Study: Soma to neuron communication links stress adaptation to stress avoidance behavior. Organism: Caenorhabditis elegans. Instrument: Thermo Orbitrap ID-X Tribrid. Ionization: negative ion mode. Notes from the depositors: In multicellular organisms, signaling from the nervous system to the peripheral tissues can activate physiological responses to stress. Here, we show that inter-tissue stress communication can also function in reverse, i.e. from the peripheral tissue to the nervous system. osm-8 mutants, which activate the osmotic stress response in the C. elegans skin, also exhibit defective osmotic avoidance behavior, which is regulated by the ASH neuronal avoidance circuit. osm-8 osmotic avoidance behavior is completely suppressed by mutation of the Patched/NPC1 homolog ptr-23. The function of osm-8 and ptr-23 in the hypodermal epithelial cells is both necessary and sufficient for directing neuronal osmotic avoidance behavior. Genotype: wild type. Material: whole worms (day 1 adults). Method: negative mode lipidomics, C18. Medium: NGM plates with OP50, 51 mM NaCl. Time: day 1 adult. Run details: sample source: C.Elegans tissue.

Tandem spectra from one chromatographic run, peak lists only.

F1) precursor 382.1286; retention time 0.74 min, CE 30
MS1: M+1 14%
61.988(100), 59.014(29), 109.583(28), 207.306(26), 271.596(24), 253.067(20)

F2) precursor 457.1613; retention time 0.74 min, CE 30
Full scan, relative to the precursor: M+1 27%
136.040(100), 59.014(24), 67.074(4), 425.247(4)

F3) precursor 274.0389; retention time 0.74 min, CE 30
59.014(100), 195.888(39), 131.123(35)

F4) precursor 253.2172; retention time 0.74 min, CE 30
253.219(100), 209.155(51), 171.103(22), 71.090(12)

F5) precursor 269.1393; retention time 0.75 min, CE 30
59.014(100), 269.141(82)

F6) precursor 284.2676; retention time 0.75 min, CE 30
284.267(100), 59.014(26), 121.030(16), 95.945(9), 103.040(9)

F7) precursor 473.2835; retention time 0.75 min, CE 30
59.014(100), 473.283(4)

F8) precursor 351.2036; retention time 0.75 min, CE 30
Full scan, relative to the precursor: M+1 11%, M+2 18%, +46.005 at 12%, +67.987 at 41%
351.204(100), 77.731(7), 158.819(7), 134.614(6), 161.336(6)

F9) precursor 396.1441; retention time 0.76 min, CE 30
67.467(100), 61.988(93), 80.787(92), 72.199(90), 236.481(88), 67.607(87)

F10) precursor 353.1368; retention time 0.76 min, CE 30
205.893(100), 101.791(98), 172.825(94), 205.649(92), 58.567(91), 55.419(90), 72.237(82)

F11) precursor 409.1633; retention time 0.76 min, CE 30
89.025(100), 130.087(41), 137.601(34), 160.587(34), 137.247(33), 128.428(33), 179.599(30), 373.344(28)

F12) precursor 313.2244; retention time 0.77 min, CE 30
295.213(100), 59.014(97), 313.229(83), 76.027(20), 207.151(19), 294.130(17), 128.863(17)

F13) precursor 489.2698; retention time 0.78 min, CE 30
59.014(100), 143.070(34), 89.025(34), 65.993(30)

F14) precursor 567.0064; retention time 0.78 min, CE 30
141.017(100), 135.391(34), 191.027(31), 146.687(28), 258.858(28), 73.126(27)

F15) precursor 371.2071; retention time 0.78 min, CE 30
59.014(100), 339.201(35), 299.761(35), 293.069(33), 188.963(32), 353.038(27), 216.899(26)

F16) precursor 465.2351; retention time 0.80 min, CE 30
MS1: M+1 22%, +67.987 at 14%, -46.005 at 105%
465.240(100), 145.051(46), 87.009(35), 80.550(24), 56.544(21), 73.665(20)

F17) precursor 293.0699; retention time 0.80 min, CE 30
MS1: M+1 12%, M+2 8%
293.070(100), 59.014(29), 193.160(28), 175.943(12), 178.881(12), 245.186(11)

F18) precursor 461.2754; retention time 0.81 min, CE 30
59.014(100), 89.025(36), 81.555(35), 146.414(30), 97.488(29), 360.399(28), 53.509(28), 63.201(28)

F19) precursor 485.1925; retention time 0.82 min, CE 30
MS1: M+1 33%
164.072(100), 59.014(27), 147.046(4), 112.986(4), 110.956(3), 219.899(3)

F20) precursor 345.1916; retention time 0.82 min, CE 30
59.014(100), 87.009(19), 186.160(11), 227.130(11)

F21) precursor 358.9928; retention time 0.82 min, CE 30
59.014(100), 358.994(89), 342.964(18), 299.028(14), 240.131(11)

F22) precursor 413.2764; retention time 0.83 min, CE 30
59.014(100), 91.599(18), 405.712(18), 90.491(17), 262.797(17)

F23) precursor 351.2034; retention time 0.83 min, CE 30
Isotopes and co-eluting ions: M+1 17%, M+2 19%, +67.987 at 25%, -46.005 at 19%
126.197(100), 62.304(100), 164.374(86)

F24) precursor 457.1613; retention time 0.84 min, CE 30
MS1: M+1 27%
136.040(100), 59.014(20), 92.050(3)

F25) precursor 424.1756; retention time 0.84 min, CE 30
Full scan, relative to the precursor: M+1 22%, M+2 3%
61.988(100)

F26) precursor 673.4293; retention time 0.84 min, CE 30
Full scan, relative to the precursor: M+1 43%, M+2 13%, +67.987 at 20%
673.431(100), 252.989(6), 263.965(5), 144.653(5)

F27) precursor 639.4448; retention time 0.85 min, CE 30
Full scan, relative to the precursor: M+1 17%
639.447(100), 130.087(12), 299.210(12), 355.273(11), 313.227(10), 71.050(8), 201.929(8), 324.939(7), 69.910(7)

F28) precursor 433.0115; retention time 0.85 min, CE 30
284.974(100), 433.012(42), 59.014(34), 416.981(12), 154.156(10)

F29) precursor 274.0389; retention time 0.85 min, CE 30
274.039(100), 59.014(20), 60.000(6)

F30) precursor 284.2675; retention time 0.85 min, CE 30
284.267(100), 59.014(51), 169.089(9), 87.008(8)

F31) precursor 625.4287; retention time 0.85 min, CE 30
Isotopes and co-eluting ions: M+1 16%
625.427(100), 152.086(8), 431.529(8), 130.087(8), 182.013(7), 77.029(7)

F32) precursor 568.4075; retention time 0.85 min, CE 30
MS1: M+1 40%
568.405(100), 61.988(38), 139.858(34), 368.354(32), 75.914(29), 65.901(28)

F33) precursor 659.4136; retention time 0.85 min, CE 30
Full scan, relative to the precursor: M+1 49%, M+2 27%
659.413(100), 628.375(9), 78.909(8), 75.038(7), 71.088(7)

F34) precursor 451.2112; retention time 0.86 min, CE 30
89.024(100), 229.541(36), 98.609(28)

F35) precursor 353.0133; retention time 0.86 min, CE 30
59.014(100), 299.027(92), 181.458(67), 86.836(61)

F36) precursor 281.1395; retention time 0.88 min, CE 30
219.809(100)

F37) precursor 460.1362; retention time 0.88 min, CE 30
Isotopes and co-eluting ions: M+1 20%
61.988(100), 65.143(14), 154.998(13), 79.756(13), 51.265(12), 51.831(12), 98.216(12), 156.730(12), 54.229(11), 233.292(11), 176.303(11)

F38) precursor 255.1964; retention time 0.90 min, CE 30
255.197(100), 173.046(9)

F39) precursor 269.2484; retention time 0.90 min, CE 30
269.249(100), 59.014(32)

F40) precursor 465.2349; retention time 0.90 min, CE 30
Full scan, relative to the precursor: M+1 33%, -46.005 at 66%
465.234(100), 442.810(23), 59.014(23), 271.791(23), 61.989(21), 341.888(21), 146.916(21), 276.077(20)
